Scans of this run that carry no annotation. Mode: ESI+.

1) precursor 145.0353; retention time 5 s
84.9598 18
97.0078 9
121.9660 13
122.0192 100

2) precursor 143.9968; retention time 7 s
84.9598 100
97.0075 11
102.9481 5
102.9703 13
120.0237 35
121.9662 8
122.0193 38

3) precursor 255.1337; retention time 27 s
55.0547 11
70.0655 14
84.0809 45
98.0604 8
101.0598 33
110.0714 11
112.0872 13
123.0553 7
123.0918 7
126.0216 8
126.0555 8
130.0863 7
138.0553 9
140.0711 11
152.0696 9
155.0814 11
178.0860 12
197.1287 10
209.1285 10
237.1238 10
238.0703 8
255.1360 100

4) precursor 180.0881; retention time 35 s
56.9652 6
70.0657 4
80.0497 4
84.0811 4
96.0804 3
97.9918 4
137.0602 8
153.0408 5
162.8069 4
174.9848 5
180.0880 100

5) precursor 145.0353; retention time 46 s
84.9598 17
97.0076 9
121.9662 11
122.0192 100

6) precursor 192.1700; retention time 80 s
77.9901 23
129.8288 26
133.0648 100
141.9210 27

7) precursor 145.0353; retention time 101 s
84.9598 17
97.0077 6
121.9661 13
122.0192 100

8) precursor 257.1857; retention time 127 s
84.0812 5
140.0681 31
149.8311 5
183.8681 5
257.1854 100

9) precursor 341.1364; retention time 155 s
70.0233 6
70.0655 10
83.9626 8
84.0808 8
89.0354 9
94.0912 7
311.2738 9
341.1339 100

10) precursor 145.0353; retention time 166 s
62.9295 4
78.9972 3
84.9597 8
97.0075 7
103.9556 4
117.0700 5
121.9661 25
122.0192 100

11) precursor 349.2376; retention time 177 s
50.0381 4
81.0701 21
93.0694 5
95.0854 11
105.0700 6
107.0858 7
121.1017 7
133.1006 8
145.1003 8
147.1171 8
159.1176 9
185.1330 5
213.1279 5
242.7444 5
295.2057 11
313.2156 10
331.2238 7
349.2408 100

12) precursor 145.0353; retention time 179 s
62.9294 6
84.9598 9
97.0076 7
103.9556 3
104.0085 4
105.0698 12
117.0698 4
121.9661 27
122.0192 100
130.0777 4

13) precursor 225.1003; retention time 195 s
117.9227 5
126.0546 12
189.0908 12
225.1004 100

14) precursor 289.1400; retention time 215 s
50.9767 5
56.0377 4
90.9767 23
136.0600 6
289.1406 100

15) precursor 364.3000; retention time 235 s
55.9407 5
65.0171 5
83.9128 6
89.9957 7
95.0603 7
96.1225 6
291.8328 6
317.2585 10
329.2573 10
335.2705 32
341.8589 7
347.2697 9
364.2959 100

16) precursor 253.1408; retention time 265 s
76.0493 5
118.8471 5
250.8700 5
253.1410 100

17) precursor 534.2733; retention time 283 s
52.9865 4
64.0027 4
79.9371 4
81.9152 4
98.0405 4
251.7553 5
253.0829 5
411.2222 8
429.2326 20
447.2420 44
465.2521 100
466.2566 9
483.2663 7
493.2491 8

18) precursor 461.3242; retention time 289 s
75.0265 32
92.0526 11
107.0860 6
135.0411 6
139.0754 6
157.1003 6
312.7598 6
335.2379 10
461.3253 100

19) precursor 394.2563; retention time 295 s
69.0701 7
95.0855 14
105.0692 7
109.1012 7
121.1014 7
159.1161 9
161.1328 8
173.1320 9
187.1472 8
246.9038 6
341.9550 7
377.3223 11
394.2567 100

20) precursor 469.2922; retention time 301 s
262.2928 4
335.6514 4
429.2589 25
440.3902 4
469.2918 100

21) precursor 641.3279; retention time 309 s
212.0657 38
224.0659 100
225.0691 6
315.1676 18
337.1495 62
338.1517 6
349.1502 9

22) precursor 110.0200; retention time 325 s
67.0545 15
72.9374 3
77.9989 14
81.0699 4
87.0041 100
96.0092 7

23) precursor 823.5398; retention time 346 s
193.8422 3
395.2252 5
413.2353 44
431.2466 77
432.2500 13
449.2571 100
450.2596 17
467.2686 12

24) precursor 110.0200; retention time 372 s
67.0546 7
72.9374 3
77.9989 13
87.0041 100
90.9477 4
96.0093 9

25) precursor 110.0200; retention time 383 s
67.0546 10
72.9373 3
77.9989 15
87.0041 100
96.0093 10

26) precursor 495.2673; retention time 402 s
59.9015 5
389.9652 7
411.2012 21
413.2143 38
431.2252 100
432.2269 10
449.2346 76
450.2395 9
455.3147 13
467.2467 12

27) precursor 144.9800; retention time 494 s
62.9295 18
103.9555 13
121.9661 100
144.9821 4

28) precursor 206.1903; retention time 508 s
113.9636 17
115.9640 100
131.9744 7
133.9745 24
165.9910 9
184.0017 11
206.1903 75

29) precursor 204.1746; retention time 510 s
72.9373 8
112.9667 7
113.9637 100
131.9742 38
154.9901 9
204.1745 27

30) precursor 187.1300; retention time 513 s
57.9720 10
88.0216 72
122.9647 100
123.9644 18
145.9490 14
145.9808 13
159.0072 9
159.9417 10

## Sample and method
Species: Rattus norvegicus
MS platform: Q Exactive
Method: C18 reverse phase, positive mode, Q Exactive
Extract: 50% MeOH
Material: cecum
Setting: site MI
Project: CMI - SEED - Cecum Metabolomics
MassIVE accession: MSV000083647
